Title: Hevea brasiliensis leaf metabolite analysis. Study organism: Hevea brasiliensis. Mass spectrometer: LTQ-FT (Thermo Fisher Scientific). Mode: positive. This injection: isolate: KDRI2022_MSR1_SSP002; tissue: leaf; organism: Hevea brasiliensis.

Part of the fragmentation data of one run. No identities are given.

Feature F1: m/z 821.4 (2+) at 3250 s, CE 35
{"peakList": [[668.5, 888], [682.3, 995], [739.0, 573], [804.4, 775], [812.5, 627], [813.2, 999], [1133.5, 485], [1169.5, 681], [1226.5, 633], [1246.5, 720]]}

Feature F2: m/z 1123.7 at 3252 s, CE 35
{"peakList": [[863.5, 24], [994.6, 75], [1037.7, 37], [1065.6, 999], [1066.7, 30], [1095.6, 33], [1105.7, 241]]}

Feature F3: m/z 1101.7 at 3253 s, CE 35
{"peakList": [[339.2, 56], [485.4, 144], [486.3, 55], [504.2, 47], [607.2, 96], [647.3, 296], [665.3, 999], [892.5, 59], [1043.4, 188], [1083.6, 304]]}

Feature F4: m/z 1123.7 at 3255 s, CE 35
{"peakList": [[863.5, 25], [994.6, 76], [1037.7, 37], [1065.6, 999], [1066.7, 30], [1095.7, 40], [1105.7, 227]]}

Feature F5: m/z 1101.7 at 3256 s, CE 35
{"peakList": [[339.2, 56], [485.3, 183], [607.3, 74], [647.3, 246], [665.3, 999], [891.7, 52], [892.5, 62], [1043.4, 187], [1073.5, 44], [1083.5, 250]]}

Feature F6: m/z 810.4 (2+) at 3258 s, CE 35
{"peakList": [[666.0, 141], [680.0, 563], [722.6, 155], [736.5, 999], [787.9, 147], [793.6, 70], [1065.5, 88], [1164.5, 218], [1165.6, 84], [1221.6, 92]]}

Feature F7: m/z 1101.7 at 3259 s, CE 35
{"peakList": [[339.3, 52], [485.3, 146], [486.3, 74], [607.3, 108], [647.4, 245], [665.3, 999], [970.6, 47], [988.6, 46], [1043.5, 166], [1083.7, 273]]}

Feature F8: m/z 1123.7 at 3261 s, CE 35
{"peakList": [[863.4, 26], [994.6, 75], [1037.6, 38], [1065.6, 999], [1066.7, 38], [1095.6, 37], [1105.6, 251]]}

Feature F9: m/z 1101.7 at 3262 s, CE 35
{"peakList": [[339.2, 74], [485.3, 145], [486.3, 73], [598.3, 53], [607.3, 73], [647.3, 244], [665.3, 999], [892.4, 61], [1043.5, 211], [1083.6, 255]]}

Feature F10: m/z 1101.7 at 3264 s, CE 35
{"peakList": [[339.3, 40], [485.3, 159], [486.3, 58], [607.4, 117], [632.3, 43], [647.3, 260], [665.3, 999], [970.5, 41], [1043.5, 194], [1083.5, 245]]}

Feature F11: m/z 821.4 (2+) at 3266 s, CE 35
{"peakList": [[668.6, 663], [682.3, 603], [682.9, 412], [738.9, 428], [804.2, 782], [812.7, 999], [1133.6, 560], [1169.4, 510], [1226.5, 497], [1246.6, 544]]}

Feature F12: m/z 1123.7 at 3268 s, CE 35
{"peakList": [[863.5, 22], [994.6, 66], [1037.6, 43], [1065.6, 999], [1066.6, 28], [1095.7, 35], [1105.7, 247]]}

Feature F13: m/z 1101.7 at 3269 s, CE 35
{"peakList": [[485.3, 157], [486.2, 80], [607.4, 79], [647.3, 261], [665.3, 999], [891.4, 59], [892.4, 53], [970.4, 48], [1043.4, 195], [1083.7, 275]]}

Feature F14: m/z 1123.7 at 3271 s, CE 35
{"peakList": [[863.4, 24], [994.6, 79], [1037.6, 42], [1065.6, 999], [1066.6, 31], [1095.7, 37], [1105.7, 252]]}

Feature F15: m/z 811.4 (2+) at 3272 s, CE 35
{"peakList": [[666.2, 154], [679.8, 164], [680.4, 350], [681.1, 109], [723.1, 143], [736.7, 999], [737.5, 262], [788.2, 175], [1164.6, 128], [1165.6, 151]]}

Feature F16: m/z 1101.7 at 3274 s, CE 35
{"peakList": [[485.3, 175], [486.3, 56], [607.3, 81], [647.3, 244], [665.4, 999], [891.8, 65], [892.5, 63], [970.5, 61], [1043.5, 202], [1083.7, 274]]}

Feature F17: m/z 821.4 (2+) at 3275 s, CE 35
{"peakList": [[668.4, 627], [677.0, 511], [682.3, 870], [682.9, 571], [804.5, 999], [812.5, 732], [813.1, 971], [1169.4, 670], [1226.5, 855], [1246.7, 696]]}

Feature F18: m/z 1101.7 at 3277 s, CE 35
{"peakList": [[339.3, 60], [485.3, 185], [486.4, 66], [607.2, 106], [647.4, 280], [665.3, 999], [891.4, 64], [892.4, 60], [1043.4, 178], [1083.6, 302]]}

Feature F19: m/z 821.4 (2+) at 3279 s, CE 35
{"peakList": [[668.5, 452], [682.5, 659], [691.0, 281], [739.1, 339], [804.5, 531], [812.8, 999], [1133.5, 263], [1169.5, 310], [1226.5, 378], [1246.6, 350]]}

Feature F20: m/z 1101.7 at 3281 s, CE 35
{"peakList": [[485.3, 189], [486.3, 72], [607.4, 163], [647.4, 263], [665.4, 999], [891.4, 52], [892.4, 61], [988.5, 49], [1043.5, 167], [1083.7, 270]]}

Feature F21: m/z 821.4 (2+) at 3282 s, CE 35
{"peakList": [[668.5, 697], [677.1, 411], [682.6, 941], [739.1, 501], [804.3, 999], [812.7, 998], [1133.5, 484], [1169.5, 455], [1226.6, 493], [1246.6, 524]]}

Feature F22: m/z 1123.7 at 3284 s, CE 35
{"peakList": [[863.5, 26], [994.6, 73], [1037.6, 42], [1065.6, 999], [1066.6, 37], [1095.7, 39], [1105.7, 240]]}

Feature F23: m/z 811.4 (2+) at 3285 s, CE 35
{"peakList": [[666.3, 132], [680.2, 525], [681.0, 143], [722.8, 149], [736.8, 999], [737.5, 227], [788.4, 202], [789.1, 84], [1164.5, 123], [1165.6, 167]]}

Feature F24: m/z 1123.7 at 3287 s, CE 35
{"peakList": [[863.5, 23], [898.6, 21], [994.6, 82], [1037.6, 40], [1065.6, 999], [1066.7, 29], [1095.6, 36], [1105.7, 242]]}

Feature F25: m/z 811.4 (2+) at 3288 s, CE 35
{"peakList": [[666.2, 117], [680.3, 496], [681.1, 109], [723.0, 151], [736.8, 999], [737.5, 245], [788.5, 184], [793.6, 86], [1164.5, 96], [1165.6, 145]]}

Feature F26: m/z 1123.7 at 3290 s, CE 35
{"peakList": [[863.5, 25], [898.5, 20], [994.6, 73], [1037.6, 38], [1065.6, 999], [1066.6, 37], [1095.7, 36], [1105.7, 245]]}

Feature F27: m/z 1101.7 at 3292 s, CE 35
{"peakList": [[339.3, 57], [485.3, 181], [486.3, 91], [607.4, 86], [647.4, 267], [665.3, 999], [891.4, 61], [892.3, 44], [1043.5, 196], [1083.6, 289]]}

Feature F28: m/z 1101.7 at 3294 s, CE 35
{"peakList": [[339.2, 82], [485.3, 209], [486.4, 68], [607.3, 104], [632.3, 56], [647.4, 259], [665.4, 999], [891.7, 56], [1043.3, 190], [1083.7, 291]]}

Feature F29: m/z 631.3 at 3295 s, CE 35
{"peakList": [[335.1, 25], [365.2, 43], [387.2, 70], [419.3, 36], [567.2, 72], [599.3, 999]]}

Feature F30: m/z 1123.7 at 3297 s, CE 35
{"peakList": [[863.5, 26], [994.6, 70], [1037.7, 39], [1065.6, 999], [1066.7, 36], [1095.7, 32], [1105.7, 245]]}

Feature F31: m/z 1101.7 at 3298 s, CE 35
{"peakList": [[339.3, 57], [485.3, 131], [486.3, 73], [504.4, 53], [607.3, 104], [632.3, 52], [647.4, 274], [665.3, 999], [1043.5, 207], [1083.6, 240]]}

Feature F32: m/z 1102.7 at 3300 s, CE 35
{"peakList": [[485.3, 140], [486.4, 186], [607.4, 87], [647.4, 170], [648.5, 148], [665.3, 710], [666.3, 999], [892.5, 93], [1044.4, 266], [1084.6, 492]]}

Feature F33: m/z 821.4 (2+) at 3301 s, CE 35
{"peakList": [[668.3, 433], [682.5, 859], [738.8, 300], [804.6, 715], [812.7, 999], [1133.4, 356], [1169.5, 364], [1226.5, 431], [1227.6, 298], [1246.6, 428]]}

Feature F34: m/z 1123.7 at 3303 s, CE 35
{"peakList": [[863.5, 29], [994.6, 74], [1037.6, 44], [1065.6, 999], [1066.7, 41], [1095.6, 35], [1105.6, 239]]}

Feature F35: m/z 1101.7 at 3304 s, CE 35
{"peakList": [[339.2, 81], [485.3, 194], [486.4, 68], [607.3, 122], [647.3, 318], [665.3, 999], [892.3, 61], [970.5, 55], [1043.4, 169], [1083.7, 317]]}

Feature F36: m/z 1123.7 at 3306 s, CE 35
{"peakList": [[863.4, 21], [994.6, 69], [1037.6, 39], [1065.6, 999], [1066.7, 34], [1095.7, 35], [1105.6, 245]]}

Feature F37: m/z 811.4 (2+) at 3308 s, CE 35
{"peakList": [[666.2, 145], [679.8, 189], [680.5, 411], [723.1, 144], [736.7, 999], [737.5, 305], [788.3, 174], [794.1, 82], [1164.6, 111], [1165.6, 153]]}

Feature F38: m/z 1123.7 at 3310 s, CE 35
{"peakList": [[863.5, 23], [994.6, 71], [1037.6, 40], [1065.6, 999], [1066.7, 33], [1095.6, 34], [1105.6, 235]]}

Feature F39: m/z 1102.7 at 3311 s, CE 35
{"peakList": [[485.2, 127], [486.3, 265], [608.4, 140], [647.2, 207], [648.4, 230], [665.2, 714], [666.3, 999], [892.4, 139], [1044.6, 350], [1084.6, 569]]}

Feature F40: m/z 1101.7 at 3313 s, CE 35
{"peakList": [[485.3, 181], [486.3, 92], [607.4, 84], [647.4, 231], [665.4, 999], [891.4, 55], [892.3, 50], [970.4, 70], [1043.4, 174], [1083.7, 299]]}

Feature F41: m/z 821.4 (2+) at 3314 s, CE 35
{"peakList": [[668.5, 999], [682.3, 861], [733.7, 485], [738.8, 615], [804.5, 716], [812.3, 486], [813.0, 843], [1169.6, 664], [1226.4, 545], [1246.6, 716]]}

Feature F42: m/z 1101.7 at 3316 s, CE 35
{"peakList": [[339.2, 62], [485.4, 170], [607.3, 80], [647.3, 212], [665.4, 999], [891.5, 61], [892.6, 64], [970.5, 75], [1043.3, 154], [1083.6, 216]]}

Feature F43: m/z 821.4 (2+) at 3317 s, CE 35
{"peakList": [[668.6, 622], [682.5, 710], [733.6, 369], [799.1, 374], [804.2, 567], [812.7, 999], [1133.6, 375], [1169.5, 474], [1226.5, 546], [1246.6, 454]]}

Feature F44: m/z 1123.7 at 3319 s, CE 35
{"peakList": [[994.6, 70], [1037.7, 34], [1065.6, 999], [1066.7, 39], [1095.7, 32], [1105.6, 238]]}

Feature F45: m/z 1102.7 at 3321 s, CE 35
{"peakList": [[485.4, 172], [486.3, 160], [647.3, 188], [648.4, 342], [665.3, 749], [666.3, 999], [892.4, 122], [971.3, 114], [1044.5, 360], [1084.6, 583]]}

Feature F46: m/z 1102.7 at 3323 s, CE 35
{"peakList": [[485.3, 158], [486.3, 90], [608.5, 88], [647.4, 186], [648.4, 225], [665.3, 654], [666.3, 999], [892.5, 100], [1044.5, 280], [1084.6, 556]]}

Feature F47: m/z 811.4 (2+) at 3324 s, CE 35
{"peakList": [[666.3, 124], [680.2, 528], [681.0, 153], [723.1, 134], [736.3, 380], [737.0, 999], [788.2, 224], [1164.5, 147], [1165.6, 160], [1222.6, 81]]}

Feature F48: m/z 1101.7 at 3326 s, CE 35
{"peakList": [[485.3, 158], [486.2, 83], [607.4, 55], [647.3, 255], [665.3, 999], [891.4, 51], [892.4, 53], [970.4, 55], [1043.5, 186], [1083.7, 305]]}

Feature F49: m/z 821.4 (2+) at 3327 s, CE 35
{"peakList": [[668.6, 589], [682.5, 897], [739.1, 545], [804.1, 463], [804.9, 291], [812.7, 999], [1133.5, 462], [1169.5, 415], [1226.5, 497], [1246.6, 553]]}

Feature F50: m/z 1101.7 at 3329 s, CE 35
{"peakList": [[339.2, 68], [485.5, 126], [607.2, 131], [647.4, 299], [664.8, 93], [665.4, 999], [891.6, 84], [892.4, 106], [1043.4, 173], [1083.6, 251]]}

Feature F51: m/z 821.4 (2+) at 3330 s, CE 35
{"peakList": [[668.6, 599], [682.5, 867], [725.2, 330], [799.1, 383], [804.6, 555], [812.7, 999], [813.4, 387], [1169.5, 385], [1226.6, 526], [1246.6, 344]]}

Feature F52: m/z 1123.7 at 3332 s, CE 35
{"peakList": [[898.6, 21], [994.6, 72], [1037.6, 39], [1065.6, 999], [1066.7, 32], [1095.7, 33], [1105.6, 264]]}

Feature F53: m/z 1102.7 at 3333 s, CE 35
{"peakList": [[485.1, 138], [486.3, 236], [607.4, 96], [647.3, 257], [648.4, 355], [665.3, 649], [666.4, 999], [893.5, 169], [1044.5, 371], [1084.6, 407]]}

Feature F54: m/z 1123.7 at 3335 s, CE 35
{"peakList": [[994.6, 69], [1037.7, 44], [1065.6, 999], [1066.6, 37], [1095.7, 36], [1105.7, 226]]}

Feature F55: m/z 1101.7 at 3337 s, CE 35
{"peakList": [[339.2, 77], [485.3, 157], [607.4, 107], [647.4, 241], [665.3, 999], [891.3, 50], [892.4, 43], [970.6, 48], [1043.4, 164], [1083.6, 268]]}

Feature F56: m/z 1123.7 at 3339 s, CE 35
{"peakList": [[863.5, 23], [994.6, 84], [1037.7, 43], [1065.7, 999], [1066.6, 45], [1095.7, 31], [1105.6, 250]]}

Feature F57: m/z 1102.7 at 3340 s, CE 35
{"peakList": [[339.2, 80], [485.3, 190], [486.3, 113], [608.3, 138], [647.4, 300], [648.4, 338], [665.3, 728], [666.3, 999], [1044.5, 428], [1084.5, 553]]}

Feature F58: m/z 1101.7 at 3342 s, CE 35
{"peakList": [[339.1, 68], [485.3, 142], [486.4, 57], [607.4, 118], [647.3, 291], [665.4, 999], [891.4, 78], [892.5, 57], [1043.5, 182], [1083.7, 262]]}

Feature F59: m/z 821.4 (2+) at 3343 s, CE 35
{"peakList": [[668.6, 662], [682.3, 626], [738.8, 407], [803.8, 340], [804.4, 378], [812.7, 999], [1133.5, 384], [1169.6, 498], [1226.4, 564], [1246.6, 422]]}

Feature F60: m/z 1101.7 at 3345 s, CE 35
{"peakList": [[339.3, 50], [485.3, 178], [486.3, 63], [607.3, 90], [647.3, 246], [665.3, 999], [891.4, 76], [970.5, 53], [1043.5, 180], [1083.7, 239]]}

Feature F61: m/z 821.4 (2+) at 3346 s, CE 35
{"peakList": [[668.5, 760], [682.3, 999], [799.1, 427], [804.2, 869], [812.4, 538], [813.1, 813], [1133.6, 441], [1169.6, 616], [1226.5, 599], [1246.6, 539]]}

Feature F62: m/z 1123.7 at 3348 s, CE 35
{"peakList": [[863.5, 20], [994.6, 90], [1037.7, 40], [1065.6, 999], [1066.6, 27], [1095.6, 36], [1105.6, 243]]}

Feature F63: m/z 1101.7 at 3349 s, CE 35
{"peakList": [[339.2, 46], [485.4, 165], [486.3, 55], [607.2, 107], [647.4, 330], [665.3, 999], [891.4, 72], [892.4, 80], [1043.5, 212], [1083.7, 255]]}

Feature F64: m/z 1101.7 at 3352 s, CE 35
{"peakList": [[339.3, 54], [485.3, 155], [486.3, 66], [504.3, 49], [607.2, 67], [647.3, 229], [665.3, 999], [892.5, 68], [1043.5, 184], [1083.6, 257]]}

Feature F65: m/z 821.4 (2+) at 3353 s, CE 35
{"peakList": [[668.5, 725], [682.5, 832], [691.1, 276], [738.8, 370], [804.6, 478], [812.8, 999], [1133.5, 348], [1169.5, 375], [1226.6, 343], [1246.6, 501]]}

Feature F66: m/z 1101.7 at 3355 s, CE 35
{"peakList": [[339.2, 60], [485.3, 182], [486.3, 81], [607.3, 99], [647.3, 351], [665.4, 999], [891.4, 72], [892.5, 76], [1043.4, 242], [1083.7, 246]]}

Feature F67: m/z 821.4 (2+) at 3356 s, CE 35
{"peakList": [[668.5, 604], [682.5, 999], [739.2, 403], [799.1, 441], [804.2, 574], [812.5, 645], [813.2, 746], [1169.6, 507], [1226.5, 476], [1246.6, 496]]}

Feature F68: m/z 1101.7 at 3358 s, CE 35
{"peakList": [[339.3, 67], [485.3, 187], [486.3, 63], [607.3, 103], [647.4, 288], [665.4, 999], [970.5, 60], [988.6, 48], [1043.5, 250], [1083.6, 323]]}

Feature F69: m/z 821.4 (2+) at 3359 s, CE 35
{"peakList": [[668.3, 452], [682.5, 979], [739.0, 465], [799.2, 353], [804.4, 999], [812.7, 959], [1133.6, 412], [1169.5, 526], [1226.5, 513], [1246.6, 558]]}

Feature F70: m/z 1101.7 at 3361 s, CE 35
{"peakList": [[485.3, 161], [486.3, 59], [504.4, 75], [607.3, 115], [647.4, 295], [665.4, 999], [891.5, 54], [970.5, 66], [1043.3, 191], [1083.7, 263]]}

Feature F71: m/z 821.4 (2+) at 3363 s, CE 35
{"peakList": [[668.5, 589], [677.0, 449], [682.5, 999], [739.0, 706], [804.6, 765], [812.4, 522], [813.1, 989], [1133.6, 440], [1226.6, 626], [1246.6, 512]]}

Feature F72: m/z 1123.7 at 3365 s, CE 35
{"peakList": [[994.6, 75], [1037.6, 42], [1065.6, 999], [1066.7, 35], [1095.7, 34], [1105.7, 240]]}

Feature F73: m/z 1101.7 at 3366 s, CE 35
{"peakList": [[339.3, 58], [485.2, 149], [486.3, 61], [504.4, 54], [607.4, 119], [647.4, 286], [665.4, 999], [891.4, 83], [1043.3, 197], [1083.7, 320]]}

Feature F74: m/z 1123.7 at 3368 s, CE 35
{"peakList": [[863.6, 26], [994.6, 73], [1037.7, 41], [1065.6, 999], [1066.6, 40], [1095.7, 36], [1105.7, 253]]}

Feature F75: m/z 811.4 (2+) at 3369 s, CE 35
{"peakList": [[666.5, 80], [680.1, 500], [681.0, 123], [723.1, 101], [736.7, 999], [737.5, 177], [788.2, 175], [793.6, 90], [1164.5, 146], [1165.6, 126]]}

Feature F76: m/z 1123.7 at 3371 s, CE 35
{"peakList": [[863.4, 24], [898.6, 21], [994.6, 77], [1037.6, 40], [1065.6, 999], [1066.6, 36], [1095.7, 34], [1105.7, 235]]}

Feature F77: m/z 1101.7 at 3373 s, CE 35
{"peakList": [[339.3, 53], [485.3, 122], [486.2, 81], [607.3, 92], [647.3, 322], [665.4, 999], [891.4, 91], [892.4, 83], [1043.5, 239], [1083.7, 309]]}

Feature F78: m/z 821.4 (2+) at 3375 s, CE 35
{"peakList": [[668.5, 689], [682.3, 687], [682.9, 400], [725.1, 401], [739.0, 527], [804.2, 618], [812.7, 999], [1133.5, 391], [1169.5, 534], [1226.5, 551]]}

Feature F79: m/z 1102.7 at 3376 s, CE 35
{"peakList": [[485.3, 183], [486.4, 223], [608.4, 110], [647.4, 298], [648.4, 322], [665.3, 822], [666.4, 999], [892.5, 86], [1044.4, 246], [1084.7, 378]]}

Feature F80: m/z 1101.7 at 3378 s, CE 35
{"peakList": [[485.2, 174], [486.3, 74], [607.4, 88], [647.4, 250], [665.3, 999], [892.4, 64], [970.4, 60], [988.5, 49], [1043.4, 176], [1083.7, 247]]}

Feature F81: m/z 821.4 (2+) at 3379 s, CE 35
{"peakList": [[668.4, 392], [682.4, 577], [683.0, 418], [739.0, 428], [799.1, 277], [804.5, 711], [812.7, 999], [813.5, 278], [1169.5, 368], [1226.6, 418]]}

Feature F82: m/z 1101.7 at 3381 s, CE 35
{"peakList": [[339.1, 49], [485.4, 158], [486.3, 67], [607.3, 114], [647.4, 285], [665.3, 999], [891.3, 64], [892.4, 89], [1043.4, 223], [1083.6, 255]]}

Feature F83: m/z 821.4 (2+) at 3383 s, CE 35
{"peakList": [[668.6, 730], [682.3, 448], [682.9, 363], [804.2, 610], [812.7, 999], [813.6, 282], [1133.6, 283], [1169.4, 377], [1226.5, 371], [1246.6, 345]]}

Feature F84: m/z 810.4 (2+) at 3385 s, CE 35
{"peakList": [[665.8, 84], [680.0, 586], [722.5, 156], [736.5, 999], [787.9, 130], [793.2, 94], [1065.5, 76], [1164.5, 199], [1165.6, 78], [1221.6, 91]]}

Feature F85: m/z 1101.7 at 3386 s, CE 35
{"peakList": [[339.1, 59], [485.3, 198], [486.3, 75], [607.3, 62], [647.3, 236], [665.3, 999], [891.4, 68], [970.6, 71], [1043.4, 201], [1083.6, 324]]}

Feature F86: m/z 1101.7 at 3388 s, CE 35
{"peakList": [[339.2, 44], [485.3, 155], [486.3, 68], [607.5, 53], [647.3, 199], [665.3, 999], [891.4, 61], [892.3, 70], [1043.4, 190], [1083.6, 249]]}

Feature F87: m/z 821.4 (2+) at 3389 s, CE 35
{"peakList": [[668.5, 516], [682.3, 746], [739.4, 361], [799.1, 310], [804.2, 507], [812.7, 999], [1133.5, 373], [1169.5, 385], [1226.5, 393], [1246.6, 362]]}

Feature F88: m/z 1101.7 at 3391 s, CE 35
{"peakList": [[339.2, 79], [485.3, 167], [486.4, 103], [607.3, 115], [647.3, 301], [665.3, 999], [891.4, 56], [892.3, 64], [1043.5, 166], [1083.5, 308]]}

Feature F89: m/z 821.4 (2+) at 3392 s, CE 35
{"peakList": [[668.3, 415], [682.2, 760], [682.9, 331], [799.0, 346], [804.6, 700], [812.8, 999], [1133.5, 413], [1169.4, 452], [1226.6, 526], [1246.6, 531]]}

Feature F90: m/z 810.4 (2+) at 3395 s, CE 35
{"peakList": [[666.0, 169], [680.0, 527], [722.6, 141], [736.5, 999], [788.0, 182], [793.2, 111], [1065.5, 91], [1164.5, 193], [1165.5, 70], [1221.6, 96]]}

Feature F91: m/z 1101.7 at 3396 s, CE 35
{"peakList": [[339.3, 63], [485.3, 171], [486.2, 82], [607.3, 101], [647.3, 303], [665.3, 999], [891.5, 70], [892.4, 70], [1043.5, 185], [1083.6, 247]]}

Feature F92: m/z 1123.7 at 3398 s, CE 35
{"peakList": [[863.5, 26], [898.5, 22], [994.6, 75], [1037.6, 37], [1065.6, 999], [1066.6, 36], [1095.7, 30], [1105.7, 235]]}

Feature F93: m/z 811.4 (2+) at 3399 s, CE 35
{"peakList": [[666.2, 150], [679.8, 170], [680.4, 349], [681.0, 99], [722.7, 122], [736.8, 999], [737.5, 214], [788.2, 168], [1164.5, 125], [1165.6, 151]]}

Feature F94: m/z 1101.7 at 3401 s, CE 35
{"peakList": [[485.3, 157], [486.4, 90], [504.3, 65], [607.3, 135], [647.3, 322], [665.3, 999], [834.5, 50], [891.4, 57], [1043.5, 205], [1083.7, 267]]}

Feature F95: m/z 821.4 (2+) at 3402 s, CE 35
{"peakList": [[668.5, 453], [682.6, 676], [738.9, 400], [798.9, 282], [804.4, 431], [812.8, 999], [1133.5, 445], [1169.5, 359], [1226.5, 473], [1246.7, 381]]}

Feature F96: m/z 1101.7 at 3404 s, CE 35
{"peakList": [[339.1, 64], [485.3, 175], [486.3, 84], [607.4, 94], [647.3, 325], [665.3, 999], [892.4, 66], [988.4, 59], [1043.5, 165], [1083.7, 298]]}

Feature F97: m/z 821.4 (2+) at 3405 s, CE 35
{"peakList": [[668.9, 402], [682.5, 999], [739.0, 750], [804.2, 744], [812.5, 543], [813.2, 654], [1133.5, 436], [1169.5, 496], [1226.5, 573], [1246.6, 521]]}

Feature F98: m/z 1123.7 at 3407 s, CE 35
{"peakList": [[863.5, 23], [994.5, 75], [1037.6, 45], [1065.6, 999], [1066.6, 34], [1095.6, 32], [1105.6, 244]]}

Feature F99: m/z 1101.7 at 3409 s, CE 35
{"peakList": [[485.4, 185], [486.3, 71], [607.3, 138], [647.3, 350], [665.3, 999], [891.4, 50], [892.4, 69], [970.4, 60], [1043.5, 209], [1083.7, 267]]}

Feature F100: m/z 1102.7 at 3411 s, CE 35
{"peakList": [[486.3, 221], [607.3, 161], [608.3, 135], [647.3, 210], [648.3, 352], [665.3, 675], [666.4, 999], [971.4, 141], [1044.5, 226], [1084.6, 371]]}

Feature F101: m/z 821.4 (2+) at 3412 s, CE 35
{"peakList": [[668.5, 728], [682.3, 679], [682.9, 505], [733.7, 591], [804.4, 446], [812.4, 651], [813.0, 999], [1169.4, 570], [1226.5, 701], [1246.7, 558]]}

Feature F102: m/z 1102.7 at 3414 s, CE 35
{"peakList": [[485.3, 160], [486.4, 128], [607.4, 85], [647.3, 176], [648.3, 255], [665.3, 590], [666.3, 999], [892.5, 96], [1044.4, 249], [1084.5, 368]]}

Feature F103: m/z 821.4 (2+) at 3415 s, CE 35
{"peakList": [[668.5, 672], [682.3, 797], [733.6, 468], [739.1, 550], [804.6, 752], [812.4, 511], [813.0, 999], [1133.5, 445], [1169.5, 565], [1226.5, 664]]}

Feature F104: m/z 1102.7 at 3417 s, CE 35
{"peakList": [[485.2, 102], [486.3, 179], [608.1, 135], [647.3, 150], [648.4, 191], [665.3, 596], [666.3, 999], [892.5, 83], [1044.4, 308], [1084.7, 480]]}

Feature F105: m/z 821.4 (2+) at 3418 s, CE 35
{"peakList": [[668.4, 391], [682.3, 916], [683.0, 432], [725.1, 392], [739.0, 555], [804.2, 774], [812.4, 714], [813.1, 999], [1169.4, 550], [1226.5, 580]]}

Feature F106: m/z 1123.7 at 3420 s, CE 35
{"peakList": [[863.5, 26], [994.6, 79], [1037.6, 41], [1065.6, 999], [1066.7, 38], [1095.7, 34], [1105.7, 248]]}

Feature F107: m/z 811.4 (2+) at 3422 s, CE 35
{"peakList": [[666.2, 144], [680.2, 480], [681.0, 159], [722.9, 166], [736.8, 999], [737.5, 230], [788.3, 140], [794.0, 74], [1164.6, 87], [1165.5, 138]]}
